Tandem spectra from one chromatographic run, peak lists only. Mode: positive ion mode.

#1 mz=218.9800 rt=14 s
pic 84.0807 / 3
pic 84.9596 / 3
pic 116.9879 / 1
pic 129.1019 / 1
pic 130.0858 / 1
pic 134.9986 / 3
pic 144.9827 / 1
pic 147.0136 / 1
pic 153.0092 / 1
pic 162.9935 / 3
pic 172.9777 / 3
pic 182.9613 / 1
pic 190.9883 / 17
pic 191.9892 / 2
pic 200.9725 / 19
pic 201.9736 / 2
pic 218.9834 / 100

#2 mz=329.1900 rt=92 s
pic 86.0965 / 8
pic 95.0449 / 5
pic 110.0708 / 8
pic 164.2074 / 7
pic 168.9617 / 7
pic 329.1933 / 100

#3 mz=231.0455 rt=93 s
pic 70.0653 / 18
pic 72.0808 / 31
pic 78.9057 / 19
pic 84.9601 / 20
pic 106.1372 / 18
pic 126.1159 / 21
pic 231.0457 / 100

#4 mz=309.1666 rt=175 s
pic 65.9861 / 1
pic 67.0541 / 1
pic 70.0652 / 1
pic 81.0699 / 1
pic 84.0806 / 1
pic 86.0964 / 1
pic 95.0852 / 2
pic 105.0695 / 1
pic 119.9841 / 1
pic 136.0617 / 2
pic 136.0748 / 2
pic 146.0624 / 2
pic 162.0564 / 1
pic 173.1322 / 1
pic 264.1960 / 2
pic 291.1531 / 2
pic 291.1918 / 1
pic 309.1652 / 100

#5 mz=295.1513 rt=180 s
pic 84.0585 / 3
pic 84.0812 / 7
pic 86.0970 / 4
pic 110.0715 / 6
pic 131.0670 / 3
pic 136.0757 / 3
pic 150.0916 / 3
pic 242.8019 / 3
pic 266.9074 / 3
pic 277.1409 / 6
pic 295.1499 / 100

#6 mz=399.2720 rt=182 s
pic 70.0655 / 4
pic 72.0807 / 2
pic 84.0810 / 3
pic 86.0964 / 6
pic 292.8716 / 2
pic 310.6949 / 2
pic 344.8706 / 2
pic 381.1839 / 3
pic 384.8285 / 2
pic 399.2719 / 100

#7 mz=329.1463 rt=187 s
pic 70.0651 / 6
pic 84.0806 / 11
pic 94.9863 / 5
pic 95.0854 / 4
pic 100.0754 / 5
pic 100.8954 / 5
pic 110.0598 / 7
pic 116.9197 / 5
pic 130.0856 / 5
pic 191.0544 / 7
pic 265.0866 / 7
pic 293.0796 / 7
pic 296.1037 / 6
pic 311.0899 / 12
pic 311.1450 / 7
pic 311.2012 / 9
pic 329.1467 / 100

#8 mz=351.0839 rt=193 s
pic 70.0653 / 58
pic 84.0809 / 81
pic 86.0963 / 41
pic 141.1765 / 37
pic 194.2364 / 47
pic 288.1959 / 100

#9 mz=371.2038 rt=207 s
pic 52.9086 / 4
pic 54.0828 / 4
pic 84.0810 / 6
pic 95.0855 / 6
pic 211.1477 / 5
pic 235.1638 / 6
pic 278.2902 / 6
pic 353.2486 / 12
pic 371.2021 / 100

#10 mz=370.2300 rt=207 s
pic 84.0808 / 3
pic 110.0713 / 3
pic 165.8387 / 2
pic 312.3112 / 3
pic 370.2279 / 100

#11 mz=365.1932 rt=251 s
pic 125.0389 / 5
pic 147.0835 / 5
pic 303.1947 / 8
pic 365.1929 / 100

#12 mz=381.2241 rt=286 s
pic 69.0700 / 4
pic 93.0698 / 3
pic 98.0415 / 3
pic 107.0852 / 4
pic 123.0226 / 3
pic 135.1165 / 4
pic 145.1007 / 4
pic 147.1168 / 6
pic 174.9053 / 4
pic 203.0125 / 4
pic 212.1964 / 4
pic 235.9867 / 4
pic 381.2210 / 100

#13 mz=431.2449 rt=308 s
pic 81.0701 / 12
pic 95.0857 / 15
pic 107.0856 / 15
pic 109.1013 / 13
pic 133.1015 / 21
pic 135.1164 / 12
pic 145.1008 / 12
pic 147.1158 / 15
pic 158.1945 / 16
pic 164.0051 / 12
pic 211.2218 / 13
pic 217.8367 / 12
pic 271.2062 / 26
pic 365.0060 / 12
pic 382.0664 / 13
pic 413.2247 / 19
pic 413.2719 / 36
pic 431.2437 / 100

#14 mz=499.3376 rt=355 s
pic 50.3923 / 76
pic 51.4585 / 64
pic 58.8588 / 69
pic 64.6652 / 76
pic 65.6267 / 74
pic 69.4967 / 68
pic 80.4616 / 84
pic 84.7700 / 70
pic 88.3934 / 80
pic 111.4202 / 89
pic 127.5747 / 98
pic 183.7240 / 100
pic 202.2650 / 91
pic 224.1811 / 81

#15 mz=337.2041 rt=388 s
pic 56.9650 / 2
pic 69.9157 / 2
pic 125.9534 / 2
pic 319.1930 / 23
pic 337.2044 / 100

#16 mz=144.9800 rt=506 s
pic 62.9294 / 23
pic 103.9553 / 12
pic 121.9659 / 100
pic 144.9817 / 4

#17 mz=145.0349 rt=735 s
pic 62.9294 / 4
pic 78.9971 / 2
pic 84.9596 / 12
pic 97.0076 / 8
pic 102.9701 / 2
pic 103.9554 / 3
pic 104.0085 / 2
pic 121.9660 / 23
pic 122.0190 / 100

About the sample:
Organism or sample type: Mus musculus
MS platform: Q Exactive
Time: pre sleep deprivation
Latitude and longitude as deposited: 42.06 N, 87.67 W
Method: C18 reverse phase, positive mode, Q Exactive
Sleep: sleep deprivation
Treatment: MV
Extract: methanol-water (1:1)
Material: stool
Strain: C57BL/6N
Dataset: ONR Primary - Stool
MassIVE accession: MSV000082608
